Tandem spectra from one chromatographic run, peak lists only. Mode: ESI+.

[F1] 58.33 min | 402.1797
57.021 348
71.070 791
99.032 248
148.956 519
222.009 333
224.965 383
225.952 833
226.970 965
228.051 999
240.087 732
241.089 321
241.948 270
297.122 386
299.311 237
299.978 376
301.037 359
316.207 301
387.194 333

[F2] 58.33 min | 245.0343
54.968 265
82.929 202
84.061 196
86.108 121
99.048 217
132.954 94
140.001 146
145.055 488
159.068 90
160.886 714
162.940 999
175.104 91
178.999 131
204.079 163
215.017 145
216.961 576
218.907 128
222.007 618

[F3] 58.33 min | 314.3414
56.947 50
79.105 39
91.005 999
92.124 536
99.109 65
149.014 368
150.057 325
153.010 50
225.101 611
226.006 42

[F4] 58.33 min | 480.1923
151.028 454
169.032 554
223.012 792
224.034 327
224.996 503
225.971 406
227.078 544
227.857 315
228.936 427
239.009 554
241.055 999
283.065 307
296.822 430
297.281 646
299.049 959
301.005 651
371.916 443
373.018 628

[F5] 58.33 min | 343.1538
54.969 129
72.947 545
74.988 163
91.059 502
91.924 84
93.023 238
101.117 109
105.088 751
123.072 87
132.929 111
142.968 122
163.009 999
202.033 379
206.983 91
220.086 388
234.029 86
325.122 207
327.088 328

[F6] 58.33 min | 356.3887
56.935 445
68.987 100
71.048 178
73.020 952
73.987 362
85.022 146
91.022 518
91.912 213
111.073 127
155.203 103
161.125 229
177.036 120
219.161 103
249.286 356
253.083 105
269.890 95
285.057 376
285.979 999

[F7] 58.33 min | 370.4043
57.052 56
73.089 48
91.046 75
149.018 672
149.947 400
165.093 36
166.956 558
167.975 279
226.065 57
281.033 31
282.120 158
282.967 40
284.173 63
298.213 30
299.055 256
300.013 999
317.006 34
328.075 86

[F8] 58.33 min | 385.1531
57.035 61
70.991 159
72.974 98
90.924 57
100.949 220
110.987 520
129.139 999
147.045 503
149.038 62
226.002 70
226.886 160
228.070 106
240.199 48
246.875 62
284.992 60
300.154 50
301.919 95
354.999 226

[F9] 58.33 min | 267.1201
54.928 293
81.035 439
83.023 371
84.931 984
88.943 279
95.099 432
98.922 846
108.940 267
123.079 558
132.992 266
136.980 421
147.064 351
207.174 327
225.204 252
231.054 394
243.859 353
244.234 400
248.976 999

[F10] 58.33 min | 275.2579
56.942 999
68.944 550
70.985 789
82.971 853
85.049 825
93.100 659
105.143 621
106.987 578
108.939 624
125.141 760
129.009 527
135.127 561
145.071 805
146.968 599
161.011 551
186.922 881
201.213 558
257.077 935

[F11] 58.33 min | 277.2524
57.027 256
99.012 99
133.033 128
146.962 125
148.881 87
151.023 77
156.923 392
159.147 279
161.152 98
165.093 67
171.133 91
177.005 89
183.130 175
217.115 109
221.085 198
231.233 82
235.200 999
259.105 167

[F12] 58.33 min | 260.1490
54.940 455
56.979 67
82.947 75
98.952 131
109.111 72
111.105 148
112.031 61
113.128 999
128.934 142
137.060 100
145.067 51
175.100 53
184.800 56
190.014 49
197.089 55
197.968 60
216.011 184
218.124 185

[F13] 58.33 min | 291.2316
56.914 999
58.984 496
78.994 173
83.075 298
84.993 183
89.101 185
95.082 395
99.112 193
101.000 173
120.988 585
123.062 326
137.006 178
147.134 263
150.964 247
196.888 181
231.110 223
272.896 224
273.252 438

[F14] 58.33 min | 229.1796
54.935 157
56.938 41
67.052 35
69.086 260
69.999 35
83.038 76
88.024 92
100.083 999
104.978 49
108.045 350
109.018 70
114.096 180
115.084 130
123.126 37
151.008 86
173.066 41
183.070 42
211.145 47

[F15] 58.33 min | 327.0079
56.968 32
73.040 73
90.973 62
99.007 355
146.993 31
153.029 47
154.047 33
221.067 706
224.851 178
225.195 108
230.219 37
233.867 49
234.182 51
238.150 33
239.089 999
251.983 53

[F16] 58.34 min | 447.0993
56.987 227
71.094 187
73.047 188
85.107 200
90.957 159
99.041 245
149.059 999
167.006 191
223.026 60
225.026 75
342.919 101
343.255 79
358.990 157
359.432 120
359.994 205
360.408 64
361.010 784
430.952 94

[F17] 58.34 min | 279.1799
57.004 231
64.907 84
68.893 168
71.033 233
73.029 492
80.926 102
83.054 87
91.085 595
109.093 127
125.096 134
148.950 148
149.858 118
150.948 256
195.073 94
207.138 123
264.838 269
265.200 264
267.052 999

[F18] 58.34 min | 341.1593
56.976 271
70.067 62
71.049 139
73.032 999
74.057 280
85.104 55
91.053 884
92.036 361
99.084 485
99.948 329
142.034 55
148.041 70
172.170 58
192.101 51
221.973 52
306.967 60
325.306 79
326.080 613

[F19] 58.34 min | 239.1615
44.952 575
56.915 507
72.980 330
89.068 274
91.004 999
92.106 587
94.021 218
95.023 291
99.030 222
104.989 224
105.999 338
154.063 217
158.050 284
184.194 265
195.132 361
211.998 479
221.852 854
222.222 968

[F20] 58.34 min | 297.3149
54.956 865
55.899 256
57.026 568
69.038 343
73.011 874
81.116 370
86.932 228
91.016 717
99.117 582
196.002 428
225.045 363
225.935 396
227.024 999
227.772 851
228.187 579
229.216 282
280.260 229
283.971 415

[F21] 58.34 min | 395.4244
56.983 999
87.071 400
96.952 651
98.904 408
111.047 388
121.023 286
149.010 286
203.024 346
228.240 255
241.208 304
253.123 259
277.021 259
296.074 245
317.220 360
327.356 525
329.213 348
333.287 253
335.244 468

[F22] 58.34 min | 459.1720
73.039 133
91.058 92
148.954 107
167.087 92
225.002 64
341.004 169
358.957 999
429.091 369
445.082 38

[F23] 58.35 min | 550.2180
149.040 624
221.037 863
221.962 676
223.089 845
225.088 499
225.947 830
226.995 869
228.067 671
238.872 646
239.270 584
239.809 574
240.285 939
241.114 999
242.014 379
297.105 761
298.111 515
302.041 740
371.964 737

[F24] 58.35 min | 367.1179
58.909 416
97.105 132
99.044 96
104.901 62
147.055 68
164.921 56
172.929 57
197.137 101
225.088 88
225.982 430
242.855 64
244.082 999
262.185 119
288.900 126
303.103 64
307.241 62
320.943 67
349.262 91

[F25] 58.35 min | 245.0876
54.927 179
56.959 91
83.090 139
84.060 98
86.026 170
99.103 232
114.053 91
140.092 200
144.942 464
161.014 505
162.999 999
178.951 196
189.166 116
204.015 220
214.949 102
216.999 511
218.996 151
222.023 660

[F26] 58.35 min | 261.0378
57.077 766
81.041 875
95.100 752
109.045 555
110.943 555
121.046 624
123.051 626
135.042 596
148.984 649
155.064 567
158.880 775
159.931 994
186.907 609
214.972 742
216.039 561
219.018 999
243.046 682
244.023 621

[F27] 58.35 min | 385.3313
73.014 177
91.070 127
99.054 112
148.974 171
166.999 169
221.045 380
225.002 999
227.023 147
239.054 432
281.044 33
295.048 145
299.049 204
313.136 37

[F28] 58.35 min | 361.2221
98.972 377
99.868 204
107.042 249
109.972 172
126.936 145
129.046 999
132.980 154
137.160 127
162.890 320
185.140 817
191.175 146
203.122 279
229.771 169
267.896 131
277.159 130
319.216 116
325.131 246
343.330 522

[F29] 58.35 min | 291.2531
56.965 999
59.008 381
70.901 188
80.993 206
97.027 212
100.922 251
121.038 370
123.106 166
137.180 178
147.140 179
162.950 169
179.128 187
217.216 236
221.082 194
227.175 204
235.022 203
255.132 196
273.281 249

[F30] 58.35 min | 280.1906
56.951 230
58.009 40
58.967 42
87.058 49
101.097 126
112.975 42
148.952 935
149.948 999
177.211 41
207.056 46
219.898 70
220.985 45

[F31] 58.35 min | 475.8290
73.028 104
91.010 65
149.001 449
167.027 410
221.098 679
222.803 32
225.034 780
226.966 100
238.081 30
238.995 999
281.057 104
294.746 58
295.136 694
299.019 801
312.771 56
313.243 103
355.070 83
369.116 787

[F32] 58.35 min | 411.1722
70.945 112
83.100 104
95.088 116
120.910 170
176.983 85
195.085 103
209.164 79
210.208 201
273.134 154
278.254 78
283.218 89
326.672 93
327.169 888
327.685 285
354.175 108
369.121 999
375.094 102
382.856 95

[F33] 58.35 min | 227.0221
54.997 174
57.051 98
67.090 46
69.011 302
83.117 146
88.066 171
95.006 65
100.078 999
100.997 54
105.003 64
108.006 406
109.137 54
111.150 51
114.135 253
114.987 168
122.993 54
140.948 50
151.045 95

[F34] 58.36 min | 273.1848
56.974 999
58.077 320
68.969 557
70.968 461
80.948 415
83.078 494
95.116 362
98.885 349
106.980 358
121.132 509
131.164 284
141.954 282
143.024 336
153.080 901
163.163 309
164.172 343
194.780 324
254.167 613

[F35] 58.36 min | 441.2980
82.967 61
84.912 74
99.108 999
100.023 342
102.084 95
142.022 80
164.010 64
183.950 93
224.075 84
266.236 88
301.133 124
316.151 87
352.142 280
352.916 345
353.295 192
357.853 81
389.044 165
424.289 183

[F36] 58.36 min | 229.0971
55.039 840
56.994 857
58.998 659
69.000 805
69.905 535
95.095 607
98.987 469
104.940 498
115.127 506
123.112 553
133.147 538
135.147 708
149.102 625
175.036 999
184.900 576
188.972 488
203.063 516
212.982 969

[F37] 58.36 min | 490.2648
99.076 999
120.061 105
132.890 93
233.051 93
297.840 100
298.896 135
317.955 99
331.799 158
332.859 94
340.856 146
375.837 160
400.770 123
419.948 156
420.390 203
430.455 176
431.935 115
444.285 110
450.787 228

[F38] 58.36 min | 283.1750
54.946 112
88.113 394
142.023 999

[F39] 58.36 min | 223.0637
55.025 126
59.004 92
73.085 119
74.001 163
75.029 97
91.998 132
92.917 155
95.968 94
140.129 111
148.134 70
149.021 384
150.032 999
155.936 147
156.806 88
164.133 99
167.978 88
206.164 95
210.197 147

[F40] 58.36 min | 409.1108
64.999 133
71.028 162
100.908 100
211.144 115
228.968 999
270.843 448
271.166 443
279.936 85
281.061 111
285.906 112
310.014 114
311.342 121
315.909 111
317.086 100
348.792 106
349.284 135
362.835 179
391.411 89

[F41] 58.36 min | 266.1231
56.913 303
59.008 250
100.052 406
101.035 264
109.057 186
115.102 254
121.111 147
135.020 138
136.038 165
142.009 200
175.220 227
179.915 197
198.982 178
207.051 142
210.171 174
219.862 217
224.022 999
237.812 170

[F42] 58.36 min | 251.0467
56.993 496
58.957 999
60.002 494
95.983 133
99.018 150
100.954 300
120.105 209
149.014 245
149.920 147
151.023 121
154.106 143
173.059 124
190.900 95
196.094 332
224.248 177
228.786 248
234.033 158
235.019 621

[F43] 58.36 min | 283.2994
54.906 167
56.924 37
88.055 524
88.997 252
142.023 878
143.069 999

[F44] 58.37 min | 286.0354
56.913 339
86.062 108
96.928 111
99.023 232
143.050 119
144.992 395
149.153 112
160.955 287
163.029 673
171.121 135
216.821 196
217.153 148
218.965 999
244.011 116
244.781 225
245.144 227
262.829 203
269.916 177

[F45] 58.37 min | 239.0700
56.965 213
59.021 151
69.090 85
72.956 559
81.009 108
83.046 97
89.053 416
90.975 532
95.019 137
105.033 474
109.087 178
111.092 100
119.017 102
123.122 222
133.067 144
162.988 144
179.003 117
221.056 999

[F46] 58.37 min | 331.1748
54.955 43
56.984 41
81.051 69
91.089 122
92.064 58
94.982 66
99.071 999
101.065 31
108.055 49
116.994 70
120.971 31
148.999 61
174.982 38
176.964 67
241.075 38
271.046 49

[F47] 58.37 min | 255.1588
54.963 424
56.948 999
69.066 479
70.997 277
82.938 535
85.001 232
95.037 218
97.034 550
99.035 471
109.028 346
111.026 216
113.947 315
125.102 270
135.043 327
142.100 452
159.072 215
211.025 336
227.154 217

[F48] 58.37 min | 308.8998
56.991 85
58.950 999
90.896 52
117.097 110
151.004 35
161.079 42
193.057 37
224.799 30
249.250 37
251.174 35
291.113 42

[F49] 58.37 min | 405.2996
56.897 648
71.039 841
148.960 999
167.017 233
222.997 561
225.006 599
226.040 271
227.139 935
228.076 583
229.097 239
240.877 303
241.896 285
242.265 217
296.229 239
296.957 244
297.332 226
297.879 641
298.216 346

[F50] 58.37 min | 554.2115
221.012 646
223.152 559
224.059 346
225.002 655
226.921 383
239.081 999
240.192 336
241.115 853
284.785 341
286.851 325
297.049 483
298.266 345
299.139 427
300.913 739
355.107 472
356.917 393
371.055 460
373.210 462

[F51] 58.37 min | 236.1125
42.917 61
56.083 217
57.003 891
57.918 258
58.960 107
76.939 93
95.019 362
104.062 315
105.094 129
133.020 173
134.036 61
134.833 55
140.972 341
159.064 113
178.993 245
180.043 544
218.208 98
219.070 999

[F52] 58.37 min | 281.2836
56.937 547
72.989 894
81.010 176
85.059 226
91.038 567
95.064 301
97.055 169
109.001 334
123.104 236
137.139 177
148.993 255
149.862 333
150.845 495
179.193 182
263.088 194
264.991 795
266.892 999
267.290 415

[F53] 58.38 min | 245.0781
54.968 254
83.023 257
84.048 115
86.093 225
99.037 281
114.028 239
133.059 108
140.091 138
144.959 697
161.034 643
162.998 999
171.017 170
178.878 114
203.980 381
214.910 140
217.036 587
218.966 252
222.010 499

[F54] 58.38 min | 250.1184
56.978 685
58.918 274
81.038 697
83.008 337
87.902 314
90.933 317
99.059 513
101.000 724
114.926 313
118.087 590
161.032 421
162.098 317
193.049 307
194.141 312
206.016 249
208.213 270
222.006 563
232.096 999

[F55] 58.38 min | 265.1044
57.002 999
58.911 303
68.969 681
83.072 372
109.108 592
111.022 370
121.137 313
123.147 377
135.068 389
137.111 339
138.962 399
144.957 409
147.026 343
148.981 936
159.044 426
176.947 462
223.022 742
223.886 627

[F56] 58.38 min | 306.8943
56.999 91
58.964 179
73.997 64
90.962 378
98.940 179
108.908 121
121.044 999
148.918 127
186.801 58
187.146 94
202.117 120
213.173 361
224.890 72
232.909 110
242.882 82
251.176 106
264.924 75
289.081 172

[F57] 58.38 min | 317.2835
56.920 822
69.901 349
111.134 707
123.078 924
133.115 669
134.984 397
149.056 409
152.115 526
161.064 325
164.997 347
213.008 383
215.022 999
218.919 817
243.081 499
256.894 609
257.199 335
276.066 339
305.007 367

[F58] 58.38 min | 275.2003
44.912 596
56.962 999
69.064 422
81.031 507
95.084 420
104.966 603
121.118 437
135.036 684
145.028 598
161.040 367
170.988 419
189.167 486
197.076 345
201.041 575
202.817 361
215.109 686
234.812 406
257.261 782

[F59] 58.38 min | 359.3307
54.957 107
72.965 36
80.886 32
99.026 999
100.008 410
177.112 30
225.992 36
268.974 51
270.187 153
341.204 32

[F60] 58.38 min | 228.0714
54.895 999
55.999 353
57.022 130
59.897 245
68.973 65
70.988 53
73.030 229
74.022 92
83.005 370
84.036 300
85.036 41
88.017 181
98.043 54
121.032 59
123.011 66
200.058 94
210.004 81
218.226 52

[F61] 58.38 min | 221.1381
73.030 943
74.983 35
91.025 999
95.034 51
137.077 42
161.082 38
179.094 30
207.025 44

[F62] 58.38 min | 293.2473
56.916 111
58.953 109
81.038 34
82.972 35
85.110 45
95.122 67
101.069 999
107.112 36
109.051 42
123.112 48
135.112 46
148.878 126
163.030 50
164.857 34
204.049 32
222.008 59
228.155 32
275.134 33

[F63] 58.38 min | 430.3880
72.955 237
74.068 147
91.021 133
92.105 164
98.888 285
100.064 115
129.078 122
149.162 196
149.970 164
168.046 247
203.103 307
204.197 220
205.190 321
208.831 127
352.742 146
359.392 118
360.064 999
377.417 135

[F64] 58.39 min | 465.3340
72.999 101
90.906 111
148.940 76
222.852 85
225.748 63
244.007 67
312.682 68
342.018 63
344.064 120
358.425 71
359.755 116
360.058 180
360.392 78
360.959 549
361.376 189
362.056 786
432.106 999
448.163 104

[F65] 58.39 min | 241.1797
55.012 481
56.938 999
68.965 747
71.046 250
82.978 438
95.099 319
97.115 477
104.968 316
107.137 276
109.105 291
111.071 315
114.032 365
120.993 423
124.972 294
185.125 315
197.077 227
213.234 291
223.076 505

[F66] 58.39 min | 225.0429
54.935 999
56.958 37
68.981 31
73.054 186
83.082 512
95.126 32
107.103 31
121.081 49
122.969 30
209.147 49

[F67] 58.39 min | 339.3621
54.916 123
57.047 999
68.985 273
71.000 320
81.030 152
100.968 213
103.053 113
110.901 247
123.095 135
138.934 117
147.109 140
169.049 113
189.157 299
209.088 108
243.117 219
293.191 266
310.057 152
321.208 317

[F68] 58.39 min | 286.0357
54.933 218
56.931 210
62.899 107
69.013 463
81.019 126
99.030 999
111.113 596
125.150 154
135.152 105
160.895 219
161.920 382
162.856 179
173.916 154
217.832 136
224.934 164
245.976 110
269.106 310
271.073 112

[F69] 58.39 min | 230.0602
55.016 425
57.021 682
85.013 235
95.033 272
97.074 278
100.067 788
101.065 999
107.985 266
108.981 327
112.945 217
130.064 255
142.130 222
147.894 299
151.038 284
152.037 288
184.015 527
194.012 269
202.083 786

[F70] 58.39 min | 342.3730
54.937 280
56.935 881
58.911 210
60.029 115
71.096 315
72.982 304
74.059 161
83.023 242
88.993 131
91.009 253
92.026 133
94.996 130
97.069 165
98.977 999
100.054 181
136.965 132
271.007 121
327.200 105

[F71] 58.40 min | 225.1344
54.950 999
56.912 52
69.006 60
78.987 112
81.014 363
95.090 48
99.063 42
105.014 642
109.023 39
147.039 120
165.026 45
197.183 49
207.087 40
208.946 44

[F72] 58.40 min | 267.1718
56.969 490
70.997 204
81.031 284
84.949 293
95.082 619
99.063 610
102.893 240
109.097 268
120.936 309
123.089 317
151.009 179
179.129 187
193.040 199
207.059 327
220.936 182
230.819 223
243.996 411
249.013 999

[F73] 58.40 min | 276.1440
70.971 167
85.068 190
87.899 127
92.922 113
98.944 999
110.985 94
123.068 96
125.053 97
128.975 93
134.867 103
158.006 114
161.000 107
171.892 86
203.919 373
221.873 144
222.274 91
258.073 183
259.053 121

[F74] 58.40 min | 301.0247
69.035 187
95.097 250
99.098 286
113.027 435
125.992 304
146.972 234
156.993 219
173.114 270
204.889 214
210.961 263
214.982 389
215.838 235
216.191 302
222.905 242
241.960 999
255.057 440
259.963 311
283.320 188

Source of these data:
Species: Homo sapiens
MS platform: Orbitrap Eclipse
Method: MS/MS in quadrupole linear ion trap
Material: plasma (NIST SRM 1950 reference material)
Study: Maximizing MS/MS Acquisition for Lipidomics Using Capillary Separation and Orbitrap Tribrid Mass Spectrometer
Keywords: lipidomics, nanoLC, tribrid instrument
